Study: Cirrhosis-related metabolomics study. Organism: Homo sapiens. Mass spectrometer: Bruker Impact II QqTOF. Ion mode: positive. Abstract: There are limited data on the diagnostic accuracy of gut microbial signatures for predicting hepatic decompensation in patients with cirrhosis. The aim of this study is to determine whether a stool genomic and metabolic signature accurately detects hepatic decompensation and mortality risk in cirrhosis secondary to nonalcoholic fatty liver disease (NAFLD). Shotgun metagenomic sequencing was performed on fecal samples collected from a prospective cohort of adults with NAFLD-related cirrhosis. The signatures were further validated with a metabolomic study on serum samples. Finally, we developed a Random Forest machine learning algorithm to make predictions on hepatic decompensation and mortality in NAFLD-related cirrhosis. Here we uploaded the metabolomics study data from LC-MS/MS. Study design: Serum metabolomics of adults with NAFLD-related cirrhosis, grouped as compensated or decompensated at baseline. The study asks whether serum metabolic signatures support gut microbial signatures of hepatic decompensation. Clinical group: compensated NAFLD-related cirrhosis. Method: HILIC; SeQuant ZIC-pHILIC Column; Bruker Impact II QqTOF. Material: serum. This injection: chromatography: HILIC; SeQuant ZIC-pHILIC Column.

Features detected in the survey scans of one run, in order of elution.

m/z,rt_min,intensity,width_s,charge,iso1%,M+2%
158.082,6.81,7.5e2,17,-,-,-
116.071,6.86,1.6e3,42,-,-,-
683.933,6.86,5.7e2,21,-,-,-
180.102,6.86,5.6e2,16,-,-,-
732.613,6.86,4.1e2,24,-,-,-
163.043,6.91,2.3e3,7,-,-,-
271.092,6.91,2.3e3,13,-,-,-
246.206,6.91,1.7e3,116,-,-,-
538.151,6.91,1.3e3,18,-,-,-
144.102,6.91,1.0e3,30,-,-,-
629.401,6.91,7.1e2,24,-,-,-
636.407,6.91,5.6e2,33,-,-,-
296.115,6.95,9.7e2,30,-,-,-
621.386,6.95,6.0e2,18,-,-,-
149.023,6.95,5.7e2,44,-,-,-
620.382,6.95,5.4e2,24,-,-,-
747.474,6.95,5.4e2,16,-,-,-
338.343,6.95,4.9e2,15,-,-,-
633.301,6.98,2.1e3,28,1,37,-
648.158,6.98,1.8e3,17,-,-,-
403.281,6.98,1.1e3,17,-,-,-
642.367,6.98,1.0e3,13,-,-,-
431.177,6.98,9.5e2,13,-,-,-
991.665,7.03,6.7e2,23,-,-,-
316.110,7.03,6.3e2,20,-,-,-
273.083,7.08,1.7e3,8,-,-,-
159.028,7.08,1.5e3,10,-,-,-
378.240,7.08,6.6e2,22,-,-,-
458.204,7.08,6.5e2,18,-,-,-
549.185,7.13,1.7e3,15,-,-,-
590.209,7.14,9.1e2,10,-,-,-
684.369,7.14,8.7e2,7,-,-,-
133.050,7.14,6.5e2,15,-,-,-
196.061,7.14,6.5e2,19,-,-,-
471.286,7.14,5.4e2,12,-,-,-
471.198,7.16,1.8e3,20,1,30,-
550.178,7.19,1.6e3,18,1,41,-
372.186,7.19,8.1e2,16,-,-,-
130.087,7.19,7.0e2,31,-,-,-
514.205,7.19,6.0e2,10,-,-,-
